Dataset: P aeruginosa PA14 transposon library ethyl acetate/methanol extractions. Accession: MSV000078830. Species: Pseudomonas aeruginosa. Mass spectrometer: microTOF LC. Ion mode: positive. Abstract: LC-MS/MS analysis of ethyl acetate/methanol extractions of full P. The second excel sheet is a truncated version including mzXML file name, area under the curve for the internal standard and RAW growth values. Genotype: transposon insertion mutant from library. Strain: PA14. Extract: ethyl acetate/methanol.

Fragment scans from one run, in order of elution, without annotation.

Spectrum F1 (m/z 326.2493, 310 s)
# abundant (over 33%)
326.2490 324.2342 172.0771
# less abundant (8 to 33%)
184.0755 198.0905 159.0680 173.0820 185.0821 186.0912
# low abundance (up to 8%)
199.0994 160.0774 224.1043 168.0835 183.0699 145.0534 212.1055 197.0804 210.0967

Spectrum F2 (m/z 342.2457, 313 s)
# abundant (over 33%)
342.2437
# less abundant (8 to 33%)
159.0711 160.0662 172.0753 324.2368 325.2395 244.1414 120.0208
# low abundance (up to 8%)
199.0983 162.0589 184.0707 163.0503 186.0896 196.0789 340.2172 185.0881 188.0724 208.1479

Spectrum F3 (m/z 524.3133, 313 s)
# abundant (over 33%)
357.1899 381.2632 211.1296
# less abundant (8 to 33%)
153.1276 203.0117 287.1259 263.0531 305.1237 409.1896 273.2018 71.0507 171.1353 169.0460 313.0617 349.1506 227.2058 129.0529 157.0511

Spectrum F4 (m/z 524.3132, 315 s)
# abundant (over 33%)
211.1315 357.1862 381.2633 153.1296
# less abundant (8 to 33%)
203.0204 245.1099 227.0936 263.0483 281.1302 171.1403 416.2503 177.0103 158.9978 306.1289 129.0599 267.1163 287.1193 409.1673

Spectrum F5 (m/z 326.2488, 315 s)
# abundant (over 33%)
326.2472 172.0734 184.0764 324.2307
# less abundant (8 to 33%)
159.0680 199.0998 198.0931 160.0793 190.0344 186.0924 163.0191 214.1305 226.0922 162.0423 130.0465 212.1206 174.0483 185.0847

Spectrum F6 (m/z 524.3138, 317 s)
# abundant (over 33%)
381.2597 211.1299 357.1849
# less abundant (8 to 33%)
263.1217 287.1154 409.1710 171.1340 153.1210 169.0475 187.0514 177.0091 305.1317 373.2289 317.1190 331.1419 291.1454
# low abundance (up to 8%)
207.0171 98.9750

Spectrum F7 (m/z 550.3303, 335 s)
# abundant (over 33%)
407.2786 211.1316 357.1845
# less abundant (8 to 33%)
263.0477 135.1158 195.1064 324.1261 171.1367 246.1165 356.9218 183.0029 187.0623 134.9915 185.0215 227.0224 169.0561 229.1305 269.1326

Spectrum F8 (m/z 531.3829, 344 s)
# abundant (over 33%)
153.1289 171.1389 199.1723
# less abundant (8 to 33%)
181.1596 163.1477 135.1160 182.1583 531.3787 95.0888 161.1342
# low abundance (up to 8%)
155.1469 341.0612 97.0959 134.1041 111.1141 137.1307 327.2544 446.2883

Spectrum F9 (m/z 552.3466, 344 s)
# abundant (over 33%)
409.2925 357.1834 211.1305
# less abundant (8 to 33%)
187.0642 153.1289 385.2211 358.1868 239.1610 185.0102 199.1691 407.2846 171.1399 346.1773 161.0129 411.2899 255.1370 345.1700 169.0450

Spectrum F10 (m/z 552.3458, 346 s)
# abundant (over 33%)
357.1886 211.1338 409.2900 199.1693 407.2786
# less abundant (8 to 33%)
260.1671 410.2921 351.1767 385.2214 153.1291 371.2238 139.1103 162.0338 181.1683 313.1072 237.1595 323.1397 111.1209

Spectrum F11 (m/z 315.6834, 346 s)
# abundant (over 33%)
175.0631 174.0542 202.0855
# less abundant (8 to 33%)
172.9878 105.0451 183.0131 98.9751 200.0789 146.0573 187.0622 159.0697 176.9420 196.0333 111.0739 214.0833 243.0460 188.0647 313.3565

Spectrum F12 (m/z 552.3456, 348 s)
# abundant (over 33%)
409.2939 211.1301 357.1856
# less abundant (8 to 33%)
239.1601 187.0530 385.2235 409.1706 169.0490 245.0300 135.1163 274.1306 317.1613 171.1384
# low abundance (up to 8%)
207.0357 410.2932 163.1435 273.1398 158.1226
